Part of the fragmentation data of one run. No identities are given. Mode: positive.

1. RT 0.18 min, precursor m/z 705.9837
223.839 6%
227.234 8%
318.962 11%
349.018 9%
354.917 7%
357.995 9%
371.943 8%
372.420 9%
374.955 10%
376.343 6%
435.930 9%
455.980 13%
463.032 10%
477.981 8%
479.980 7%
513.932 12%
520.009 10%
534.385 7%
550.972 9%
560.096 12%
583.023 6%
592.581 14%
602.022 8%
606.734 10%
615.693 8%
622.005 6%
622.055 8%
623.033 7%
625.953 12%
644.008 100%
644.078 8%
645.006 10%
646.006 15%
647.961 7%
657.990 9%
705.978 21%

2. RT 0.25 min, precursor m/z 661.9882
90.971 6%
272.921 9%
327.891 8%
342.947 6%
346.158 7%
380.199 7%
391.851 12%
393.981 7%
411.982 7%
431.905 8%
447.415 10%
464.936 8%
482.919 6%
483.435 8%
494.578 10%
503.921 6%
509.947 7%
551.463 5%
551.543 12%
558.011 7%
558.905 7%
559.851 8%
562.255 9%
562.954 7%
573.790 6%
580.206 6%
586.850 8%
602.999 8%
619.219 7%
622.036 10%
622.482 6%
623.883 5%
637.960 9%
650.015 10%
659.985 100%
661.982 10%

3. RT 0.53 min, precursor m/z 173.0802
90.973 9%
106.992 9%
114.966 8%
115.035 9%
116.990 9%
125.045 7%
129.948 8%
130.012 9%
131.005 4%
131.968 10%
132.005 11%
132.069 8%
136.936 7%
136.995 9%
137.020 7%
139.026 6%
143.030 8%
144.077 9%
148.977 7%
150.011 16%
152.952 10%
154.032 10%
154.062 6%
158.087 12%
160.108 12%
170.155 8%
173.078 100%

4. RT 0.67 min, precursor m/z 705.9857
240.018 14%
254.982 9%
263.005 7%
292.967 11%
314.930 12%
340.967 9%
351.025 11%
353.876 10%
369.028 13%
421.500 13%
436.941 13%
450.219 9%
450.861 8%
475.087 11%
507.595 20%
535.899 13%
545.149 11%
577.491 13%
583.013 16%
583.965 7%
593.817 11%
596.060 7%
602.019 9%
602.437 9%
604.021 9%
606.160 10%
611.478 10%
612.946 10%
622.060 11%
624.977 8%
644.009 100%
645.015 31%
646.007 18%
667.987 8%
685.981 13%
704.335 8%

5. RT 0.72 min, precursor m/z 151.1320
71.029 3%
88.017 10%
110.973 8%
120.078 15%
122.057 6%
125.025 7%
128.020 4%
132.003 10%
133.091 4%
134.097 55%
135.104 100%
136.109 7%
137.109 6%
148.118 6%
149.117 6%
151.131 24%

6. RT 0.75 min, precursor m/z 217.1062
101.946 7%
112.990 6%
125.984 6%
128.986 6%
129.987 7%
131.005 6%
131.948 6%
148.011 8%
149.015 4%
151.053 8%
152.072 4%
160.993 6%
174.986 8%
176.083 4%
177.003 8%
178.965 10%
181.994 9%
188.028 5%
193.000 8%
197.016 6%
198.185 10%
198.996 8%
199.996 8%
202.019 5%
215.252 5%
217.104 100%

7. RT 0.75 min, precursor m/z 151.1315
91.055 7%
106.002 4%
106.066 5%
110.008 8%
110.987 5%
115.045 5%
119.072 7%
120.082 18%
122.063 4%
128.018 4%
132.003 12%
132.078 6%
133.005 5%
134.094 48%
135.104 100%
136.107 14%
137.107 5%
147.997 6%
149.057 6%
149.115 6%
151.130 27%

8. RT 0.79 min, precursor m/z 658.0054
177.003 85%
313.871 51%
323.979 60%
339.990 49%
342.925 63%
344.231 51%
369.197 60%
375.919 54%
377.212 62%
391.000 98%
399.908 55%
427.400 74%
436.446 68%
450.443 83%
456.358 100%
459.984 69%
460.902 92%
465.000 91%
487.179 42%
510.981 58%
517.797 51%
534.012 94%
536.111 62%
567.007 72%
579.439 98%
584.446 71%
592.964 63%
596.886 54%
602.027 78%
622.988 38%
640.989 83%
641.488 65%
643.945 51%

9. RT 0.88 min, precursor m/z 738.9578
115.044 14%
134.999 11%
239.028 13%
293.131 10%
318.106 12%
334.996 17%
353.943 8%
370.314 12%
395.978 9%
422.882 5%
427.289 6%
441.290 10%
455.441 13%
455.984 15%
460.966 13%
471.853 6%
511.845 11%
556.189 6%
561.901 7%
567.842 8%
571.033 8%
575.608 8%
587.997 12%
603.067 8%
603.385 11%
606.773 9%
622.023 7%
635.223 9%
637.869 14%
644.003 100%
644.102 8%
645.015 36%
648.078 9%
652.127 10%
701.117 8%
738.966 8%

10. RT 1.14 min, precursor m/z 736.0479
101.000 5%
115.034 14%
131.007 12%
292.984 8%
295.948 5%
313.871 5%
333.912 8%
342.001 5%
351.965 8%
376.448 6%
377.011 8%
392.241 5%
437.881 7%
455.997 3%
467.101 5%
493.724 5%
525.794 7%
603.018 4%
609.600 9%
621.992 6%
622.039 4%
623.023 3%
635.248 4%
638.910 5%
639.922 5%
644.009 100%
644.101 7%
645.008 9%
645.049 10%
645.694 4%
646.023 7%
646.554 3%
647.946 4%
662.823 5%
693.979 6%
703.475 3%

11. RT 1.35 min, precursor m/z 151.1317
97.014 7%
111.941 9%
112.954 5%
112.988 7%
115.054 4%
120.080 18%
123.068 7%
124.021 9%
125.016 10%
132.004 15%
134.096 43%
135.104 100%
135.990 5%
136.107 27%
136.128 5%
149.110 9%
151.131 29%

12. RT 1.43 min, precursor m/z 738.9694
115.030 11%
255.930 8%
274.927 7%
291.932 9%
365.014 9%
415.280 8%
426.159 7%
428.273 8%
430.925 13%
432.948 13%
456.988 15%
484.880 8%
488.027 15%
497.996 7%
509.898 12%
532.018 15%
538.127 9%
538.399 13%
546.930 10%
565.937 10%
570.753 10%
591.913 10%
602.010 15%
615.836 10%
622.033 9%
622.085 7%
640.188 6%
644.012 100%
644.142 12%
645.020 24%
646.014 7%
646.933 5%
650.268 7%
673.869 8%
689.635 7%
713.114 6%

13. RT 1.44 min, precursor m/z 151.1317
107.071 6%
111.011 5%
116.057 4%
119.072 5%
120.016 6%
120.082 10%
122.094 9%
128.988 5%
132.005 3%
134.062 4%
134.097 39%
134.941 5%
135.003 10%
135.104 100%
136.110 9%
137.109 5%
143.950 6%
146.996 4%
148.113 4%
151.132 38%

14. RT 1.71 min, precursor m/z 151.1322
62.972 9%
91.059 14%
100.992 9%
106.066 11%
108.076 10%
108.855 7%
110.002 12%
110.058 9%
113.970 9%
120.079 11%
128.979 9%
130.996 7%
132.002 22%
132.078 11%
132.944 10%
134.013 8%
134.096 35%
135.003 8%
135.105 100%
136.004 11%
136.105 19%
137.109 9%
140.035 14%
148.111 11%
149.010 9%
151.132 57%

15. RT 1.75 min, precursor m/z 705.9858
246.043 7%
309.956 7%
319.993 9%
372.900 7%
405.231 8%
421.946 8%
463.139 9%
493.870 6%
498.231 10%
515.359 10%
519.973 5%
526.834 9%
538.016 7%
558.942 8%
565.099 5%
582.019 10%
583.008 6%
602.028 20%
603.805 6%
617.482 8%
617.689 8%
622.017 12%
642.179 9%
642.390 6%
643.788 6%
644.008 100%
644.233 7%
645.016 26%
645.997 9%
653.286 6%
663.248 6%
663.986 7%
666.121 5%
677.998 9%
685.960 7%
701.649 4%

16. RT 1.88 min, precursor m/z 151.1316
91.076 16%
106.017 14%
110.977 13%
117.061 13%
118.066 14%
120.079 43%
128.020 9%
128.981 13%
132.004 24%
132.035 12%
132.088 16%
132.903 10%
134.096 21%
135.104 100%
136.109 39%
136.925 6%
141.045 13%
146.028 8%
148.115 14%
151.130 56%

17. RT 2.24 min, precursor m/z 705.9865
256.010 14%
337.280 13%
377.959 16%
413.077 16%
423.251 13%
426.458 10%
430.875 9%
435.976 11%
447.432 11%
455.980 8%
466.292 12%
479.278 10%
520.922 8%
531.467 9%
540.016 9%
543.041 16%
546.450 15%
549.497 9%
558.030 11%
562.004 16%
575.937 13%
581.980 9%
600.036 8%
602.017 21%
603.028 10%
604.025 16%
622.045 12%
623.062 12%
644.008 100%
645.007 29%
645.076 9%
646.005 14%
647.004 10%
665.957 9%
669.037 9%
705.979 18%

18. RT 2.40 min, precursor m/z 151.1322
95.085 9%
108.032 17%
108.080 14%
120.081 16%
121.056 15%
122.092 11%
132.009 19%
132.965 10%
134.096 72%
134.124 6%
135.104 100%
136.106 31%
149.071 11%
151.131 76%

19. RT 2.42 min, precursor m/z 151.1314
88.014 8%
91.054 12%
108.076 10%
110.005 23%
111.925 6%
120.080 48%
128.022 6%
128.990 9%
132.000 8%
132.076 10%
133.054 10%
134.098 74%
135.105 100%
136.109 26%
139.005 7%
147.107 12%
148.111 13%
151.130 32%

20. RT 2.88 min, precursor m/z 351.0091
145.005 13%
149.008 9%
161.909 12%
224.918 12%
234.976 12%
247.118 14%
249.926 8%
258.014 9%
258.062 13%
258.967 10%
262.093 9%
269.020 11%
282.914 10%
286.989 8%
290.011 12%
291.216 7%
295.093 10%
300.985 13%
304.993 12%
310.952 9%
324.237 12%
327.881 16%
327.992 12%
328.995 11%
329.078 12%
331.331 7%
332.201 6%
349.183 100%

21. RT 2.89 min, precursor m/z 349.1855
134.964 4%
177.024 10%
181.187 9%
183.981 10%
184.946 7%
186.935 7%
196.912 8%
201.005 9%
202.951 9%
207.955 8%
224.894 7%
227.889 6%
237.003 9%
244.115 10%
251.922 7%
253.082 7%
265.941 7%
277.027 7%
281.837 8%
285.010 8%
289.940 6%
290.001 9%
302.766 5%
306.040 7%
311.155 9%
329.089 9%
329.327 8%
337.196 6%
347.150 5%
349.183 100%

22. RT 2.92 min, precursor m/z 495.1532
142.935 53%
193.997 60%
215.086 59%
253.104 61%
273.879 59%
281.039 73%
282.941 52%
320.784 55%
334.188 71%
353.161 52%
359.027 65%
362.884 47%
375.198 100%
375.988 89%
380.459 59%
383.009 46%
390.921 37%
395.179 58%
401.259 52%
403.838 53%
404.955 53%
413.166 45%
415.183 51%
418.906 63%
430.244 39%
430.868 65%
470.522 64%
490.704 51%

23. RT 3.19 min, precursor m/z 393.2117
140.146 7%
149.008 6%
180.976 7%
208.963 6%
217.023 5%
228.033 5%
265.996 5%
269.964 5%
284.104 7%
290.153 7%
295.131 5%
305.814 7%
307.895 7%
309.935 5%
309.991 6%
320.980 5%
325.147 5%
329.082 6%
338.986 6%
344.840 5%
351.000 8%
351.693 6%
373.957 5%
381.920 5%
393.208 100%

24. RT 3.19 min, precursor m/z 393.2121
120.044 6%
149.020 5%
165.064 6%
191.907 5%
191.956 6%
193.991 7%
220.963 5%
232.943 6%
247.937 7%
270.127 5%
280.966 7%
285.178 5%
299.950 6%
307.142 6%
310.008 6%
312.920 5%
326.268 6%
326.926 5%
330.998 8%
339.976 6%
340.000 6%
340.119 5%
348.019 6%
348.193 5%
348.996 7%
358.002 7%
360.012 6%
371.652 5%
372.181 6%
373.969 6%
393.207 100%

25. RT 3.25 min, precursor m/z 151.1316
105.953 8%
107.068 8%
110.009 7%
118.062 7%
120.079 19%
122.095 10%
128.952 8%
131.004 8%
132.002 24%
132.030 9%
132.083 5%
134.097 42%
135.104 100%
136.110 9%
137.053 6%
149.059 15%
151.132 26%

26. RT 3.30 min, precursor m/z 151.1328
51.960 5%
95.067 6%
106.064 10%
109.084 8%
110.008 10%
110.973 6%
113.968 7%
116.931 11%
120.080 11%
120.101 5%
122.090 9%
128.986 8%
130.969 9%
131.003 7%
132.005 10%
134.095 43%
135.003 8%
135.105 100%
135.904 4%
136.107 17%
136.957 8%
148.108 11%
151.129 23%

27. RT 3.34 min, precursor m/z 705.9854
283.158 7%
291.151 12%
333.119 6%
340.879 9%
365.204 9%
385.913 7%
430.331 8%
456.907 6%
462.985 12%
468.965 9%
504.984 9%
513.833 8%
517.308 7%
521.872 10%
522.904 8%
534.067 7%
542.016 12%
549.978 12%
560.538 10%
562.010 8%
591.971 6%
601.983 10%
602.019 25%
602.054 13%
603.023 7%
604.011 7%
616.394 11%
622.028 10%
633.408 9%
638.110 7%
644.006 100%
645.010 10%
646.020 7%
653.235 7%
663.422 9%
705.991 18%

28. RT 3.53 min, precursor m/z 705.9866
220.978 8%
261.983 9%
268.993 12%
292.977 10%
310.980 10%
329.909 8%
331.918 11%
345.003 10%
365.048 8%
393.993 8%
394.997 9%
401.885 7%
418.893 12%
441.014 15%
466.860 11%
513.833 10%
517.987 13%
521.226 7%
535.969 8%
538.833 7%
547.311 9%
582.000 10%
593.929 10%
602.039 7%
604.422 10%
610.568 10%
613.128 10%
622.030 11%
626.884 10%
637.965 11%
639.937 11%
641.246 9%
644.009 100%
645.017 19%
646.016 8%
705.989 23%

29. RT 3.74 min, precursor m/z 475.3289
136.079 69%
202.965 47%
232.994 57%
236.954 83%
264.997 46%
293.165 61%
311.190 89%
313.195 82%
319.044 78%
319.253 50%
341.232 38%
348.966 81%
349.803 62%
355.105 100%
368.341 50%
380.987 57%
386.167 57%
394.973 60%
402.025 58%
403.946 53%
416.271 67%
429.081 60%
431.054 65%
433.118 67%
435.083 57%
436.039 76%
437.265 62%
459.144 44%
466.946 33%
473.402 38%

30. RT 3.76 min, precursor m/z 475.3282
135.001 5%
169.927 5%
172.881 4%
174.119 8%
203.022 6%
220.047 9%
231.948 5%
233.231 4%
241.062 6%
255.994 7%
276.987 6%
283.973 11%
299.992 8%
319.189 6%
320.802 7%
324.230 5%
332.938 7%
351.044 6%
359.937 5%
372.996 5%
374.038 6%
383.010 5%
388.807 4%
388.906 5%
416.933 6%
442.117 7%
442.487 6%
445.540 5%
446.343 5%
457.331 6%
458.304 3%
475.324 100%

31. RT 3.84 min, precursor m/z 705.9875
212.981 12%
228.996 13%
248.011 11%
292.954 9%
301.967 12%
316.946 13%
320.970 11%
326.966 12%
328.981 10%
330.155 14%
346.950 10%
351.976 12%
397.965 10%
421.889 11%
426.964 11%
455.420 11%
458.048 10%
469.935 10%
526.017 10%
544.977 10%
557.974 10%
579.612 11%
582.022 11%
583.023 12%
602.020 13%
622.035 10%
624.922 11%
628.904 10%
644.008 100%
644.188 10%
645.006 36%
646.013 11%
660.990 14%
662.864 12%
667.998 13%
705.988 12%

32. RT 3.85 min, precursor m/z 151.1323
106.065 11%
120.084 14%
122.092 4%
123.101 4%
127.016 5%
132.007 6%
134.095 31%
135.001 4%
135.104 100%
136.106 7%
136.885 2%
144.108 4%
144.148 3%
147.032 3%
148.994 5%
151.132 21%

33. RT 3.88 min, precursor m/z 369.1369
134.939 81%
191.959 71%
207.115 96%
248.928 100%
254.995 85%
259.938 97%
271.943 81%
279.068 76%
290.937 71%
297.158 88%
303.973 71%
318.901 100%
321.084 81%
328.998 74%
338.935 88%
341.298 75%
348.998 79%
350.004 72%
367.132 97%

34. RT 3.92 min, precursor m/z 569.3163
165.957 9%
246.968 5%
272.925 5%
283.004 5%
292.981 7%
309.000 6%
317.971 8%
332.974 5%
337.277 6%
337.906 6%
346.213 7%
354.974 8%
356.129 5%
368.975 12%
372.973 5%
375.946 8%
383.165 6%
395.935 10%
401.203 7%
410.448 9%
417.237 8%
419.211 7%
426.693 10%
463.195 7%
473.922 6%
478.277 7%
479.496 6%
491.811 6%
504.868 5%
549.180 9%
552.890 6%
569.314 100%

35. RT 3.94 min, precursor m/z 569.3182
161.031 7%
164.944 6%
219.997 10%
247.995 4%
251.082 7%
301.127 6%
305.933 6%
306.967 5%
326.876 6%
339.994 8%
340.975 4%
350.857 10%
359.257 8%
371.997 4%
372.865 4%
373.042 8%
378.036 5%
382.021 7%
392.994 4%
403.135 6%
406.980 8%
409.944 6%
427.438 7%
428.426 4%
434.494 8%
454.163 5%
457.993 6%
469.976 8%
475.947 6%
483.112 5%
483.483 6%
490.321 7%
508.026 5%
518.989 7%
552.941 5%
569.310 100%

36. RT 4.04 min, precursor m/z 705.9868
107.964 10%
115.039 11%
193.999 14%
205.988 17%
258.954 13%
276.041 14%
337.262 9%
342.266 13%
361.831 9%
365.132 12%
368.326 9%
400.848 10%
405.015 13%
409.880 10%
449.996 9%
455.985 9%
467.815 11%
469.966 9%
502.947 13%
521.868 14%
532.175 10%
553.779 10%
561.883 13%
602.010 26%
612.187 11%
615.852 11%
622.005 11%
633.053 12%
642.936 17%
644.007 100%
645.011 33%
645.076 9%
646.028 16%
651.721 13%
698.875 10%
704.045 12%

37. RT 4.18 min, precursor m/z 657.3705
215.045 48%
241.009 75%
338.858 62%
339.987 55%
345.107 68%
347.956 55%
355.165 58%
364.896 62%
386.058 61%
386.386 42%
413.251 34%
428.924 53%
429.023 55%
436.879 65%
466.938 52%
507.501 75%
511.787 55%
513.509 68%
536.693 43%
543.227 100%
563.370 49%
569.475 56%
583.961 61%
601.881 62%
602.020 48%
605.034 48%
622.016 75%
643.057 35%
649.614 48%

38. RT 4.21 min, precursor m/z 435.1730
150.948 9%
154.915 7%
156.981 12%
175.063 9%
189.048 7%
193.064 10%
214.115 8%
229.970 17%
244.037 13%
251.073 15%
259.022 13%
277.020 10%
278.095 9%
293.124 10%
307.142 11%
321.130 10%
327.218 10%
331.226 15%
349.178 13%
361.278 9%
370.977 9%
382.718 14%
382.897 10%
384.202 18%
384.702 23%
389.110 10%
390.981 11%
415.195 9%
432.158 5%
432.187 13%
432.673 11%
433.164 12%
435.172 100%

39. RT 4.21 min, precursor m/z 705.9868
308.028 8%
315.018 12%
322.005 8%
331.951 8%
338.272 8%
348.977 5%
376.355 10%
377.843 9%
392.970 7%
416.908 7%
423.956 7%
499.864 6%
526.935 6%
537.800 5%
553.929 8%
554.937 5%
580.964 8%
591.952 5%
593.003 5%
595.031 8%
602.015 8%
605.044 6%
611.764 5%
613.892 9%
620.964 6%
622.036 5%
630.352 5%
634.536 5%
643.209 5%
644.002 100%
644.163 6%
645.018 21%
646.003 5%
649.518 6%
703.422 5%
705.994 14%

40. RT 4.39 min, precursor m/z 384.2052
112.988 8%
115.075 7%
137.060 6%
145.024 7%
169.960 7%
172.055 7%
199.847 6%
207.060 7%
231.881 8%
242.910 10%
244.087 8%
267.211 6%
275.040 8%
277.086 13%
293.939 7%
295.190 7%
298.904 6%
308.965 6%
313.110 9%
313.203 8%
314.203 7%
317.198 7%
323.225 12%
328.880 5%
329.934 6%
331.212 7%
332.017 10%
333.007 11%
342.159 8%
343.290 7%
347.002 8%
351.182 6%
356.407 9%
358.986 7%
373.207 11%
384.203 100%

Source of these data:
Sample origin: Streptococcus mutans
Mass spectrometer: maXis
Sample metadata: material: biofilm extract
Title: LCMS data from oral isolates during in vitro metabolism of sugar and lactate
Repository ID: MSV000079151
